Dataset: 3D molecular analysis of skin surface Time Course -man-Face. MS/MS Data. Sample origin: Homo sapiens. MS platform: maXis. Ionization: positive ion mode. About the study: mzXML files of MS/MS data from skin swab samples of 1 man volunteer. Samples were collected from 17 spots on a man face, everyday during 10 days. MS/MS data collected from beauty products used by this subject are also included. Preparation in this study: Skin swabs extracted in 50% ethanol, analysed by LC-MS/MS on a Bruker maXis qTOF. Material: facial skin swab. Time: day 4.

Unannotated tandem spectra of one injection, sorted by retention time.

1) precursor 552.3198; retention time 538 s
M/Z | norm. int.
----- | -----
117.942 | 65
119.978 | 67
142.938 | 797
143.937 | 65
511.286 | 999
511.416 | 70
512.288 | 232
513.283 | 80
513.293 | 85
550.341 | 70

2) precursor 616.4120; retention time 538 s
M/Z | norm. int.
----- | -----
122.898 | 194
235.133 | 184
389.258 | 201
579.266 | 245
582.401 | 718
582.904 | 999
583.408 | 459
583.895 | 288
584.339 | 215
613.724 | 208

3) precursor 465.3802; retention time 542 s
M/Z | norm. int.
----- | -----
226.953 | 999
242.219 | 607
316.754 | 670
363.938 | 607
383.731 | 556
392.160 | 607
397.090 | 582
422.895 | 657
424.657 | 582
463.275 | 556

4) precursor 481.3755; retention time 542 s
M/Z | norm. int.
----- | -----
217.118 | 449
232.174 | 431
365.282 | 917
368.230 | 458
386.900 | 376
407.280 | 972
419.350 | 412
423.323 | 999
424.322 | 376
442.300 | 367

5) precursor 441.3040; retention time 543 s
M/Z | norm. int.
----- | -----
123.111 | 440
209.108 | 511
245.195 | 440
315.159 | 606
329.194 | 476
375.233 | 440
393.319 | 511
438.501 | 999
439.522 | 856
439.763 | 606

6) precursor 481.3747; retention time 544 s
M/Z | norm. int.
----- | -----
301.202 | 500
305.170 | 500
368.352 | 638
378.661 | 610
413.263 | 610
423.322 | 791
425.314 | 597
426.209 | 527
441.293 | 513
442.287 | 999

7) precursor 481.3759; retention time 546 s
M/Z | norm. int.
----- | -----
226.949 | 578
235.129 | 460
282.902 | 486
365.288 | 618
366.282 | 526
403.662 | 486
415.300 | 513
441.298 | 999
479.373 | 788
481.374 | 604

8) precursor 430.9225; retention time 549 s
M/Z | norm. int.
----- | -----
91.001 | 131
137.098 | 139
162.799 | 136
226.949 | 999
227.955 | 115
294.935 | 105
362.945 | 105
387.336 | 121
393.360 | 129
429.380 | 107

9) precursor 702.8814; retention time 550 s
M/Z | norm. int.
----- | -----
158.965 | 269
226.952 | 307
362.923 | 211
430.910 | 999
431.914 | 152
498.892 | 229
566.890 | 143
634.865 | 190
671.467 | 147
699.495 | 150

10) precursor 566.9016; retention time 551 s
M/Z | norm. int.
----- | -----
158.968 | 220
164.919 | 144
193.127 | 170
226.947 | 999
280.264 | 159
294.939 | 375
362.929 | 681
430.918 | 299
498.900 | 177
499.907 | 202

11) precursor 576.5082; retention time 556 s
M/Z | norm. int.
----- | -----
164.921 | 546
207.029 | 600
226.939 | 972
264.921 | 586
311.189 | 586
356.166 | 759
493.407 | 586
573.426 | 999
574.408 | 586
574.985 | 559

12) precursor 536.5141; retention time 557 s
M/Z | norm. int.
----- | -----
167.149 | 388
264.258 | 621
280.256 | 999
280.296 | 417
298.272 | 699
299.211 | 388
308.292 | 388
412.898 | 378
491.923 | 398
518.495 | 369

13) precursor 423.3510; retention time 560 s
M/Z | norm. int.
----- | -----
218.027 | 545
251.123 | 749
263.100 | 772
292.062 | 999
352.897 | 726
355.170 | 840
375.208 | 409
392.722 | 590
421.372 | 749

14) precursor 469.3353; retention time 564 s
M/Z | norm. int.
----- | -----
135.053 | 190
159.002 | 131
199.064 | 138
200.068 | 127
200.955 | 117
208.177 | 141
216.919 | 169
362.919 | 183
466.169 | 141
469.330 | 999

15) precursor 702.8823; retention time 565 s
M/Z | norm. int.
----- | -----
101.056 | 165
158.963 | 290
226.952 | 709
362.921 | 422
430.916 | 999
498.903 | 519
566.902 | 226
681.453 | 179
684.454 | 193
700.270 | 229

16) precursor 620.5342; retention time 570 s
M/Z | norm. int.
----- | -----
272.824 | 741
311.297 | 741
420.889 | 693
481.367 | 838
509.033 | 725
539.314 | 661
601.085 | 677
617.437 | 999
617.488 | 806
618.435 | 903

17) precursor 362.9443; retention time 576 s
M/Z | norm. int.
----- | -----
100.058 | 110
152.173 | 121
158.963 | 318
159.128 | 118
161.816 | 113
225.965 | 135
226.950 | 999
230.109 | 121
294.936 | 118
361.227 | 155

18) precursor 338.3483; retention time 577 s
M/Z | norm. int.
----- | -----
204.976 | 666
240.235 | 799
270.278 | 999
321.313 | 777
336.180 | 621

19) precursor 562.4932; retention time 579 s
M/Z | norm. int.
----- | -----
164.898 | 212
226.950 | 815
282.299 | 212
294.941 | 627
362.925 | 999
430.913 | 592
487.932 | 192
559.400 | 259
560.379 | 380
560.439 | 321

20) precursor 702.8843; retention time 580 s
M/Z | norm. int.
----- | -----
158.964 | 341
226.949 | 330
362.927 | 261
430.912 | 999
566.890 | 265
669.467 | 487
669.957 | 389
670.471 | 347
698.974 | 232
699.990 | 182

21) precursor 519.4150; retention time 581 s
M/Z | norm. int.
----- | -----
164.990 | 999
194.121 | 679
204.918 | 759
255.235 | 899
292.938 | 659
313.934 | 640
386.908 | 699
516.357 | 659
516.420 | 759
517.331 | 659

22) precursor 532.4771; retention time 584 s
M/Z | norm. int.
----- | -----
120.986 | 309
188.148 | 273
226.951 | 999
249.142 | 266
295.246 | 273
310.987 | 338
336.929 | 266
498.888 | 302
530.355 | 280
530.474 | 273

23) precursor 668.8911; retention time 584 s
M/Z | norm. int.
----- | -----
158.964 | 426
159.025 | 374
226.950 | 999
284.840 | 443
362.925 | 626
433.092 | 426
472.914 | 382
532.879 | 400
666.074 | 469
666.798 | 408

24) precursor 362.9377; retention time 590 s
M/Z | norm. int.
----- | -----
101.121 | 87
114.155 | 92
138.851 | 103
158.962 | 439
203.230 | 119
226.950 | 999
227.951 | 106
228.950 | 92
252.135 | 119
361.314 | 103

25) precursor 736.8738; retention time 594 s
M/Z | norm. int.
----- | -----
90.974 | 381
158.963 | 717
226.952 | 925
362.929 | 668
430.907 | 999
634.883 | 356
698.988 | 781
699.489 | 579
699.977 | 480
702.856 | 346

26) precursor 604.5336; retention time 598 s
M/Z | norm. int.
----- | -----
207.204 | 434
226.953 | 626
273.185 | 515
291.153 | 404
326.751 | 414
337.165 | 404
362.923 | 999
442.862 | 414
446.892 | 464
540.907 | 494
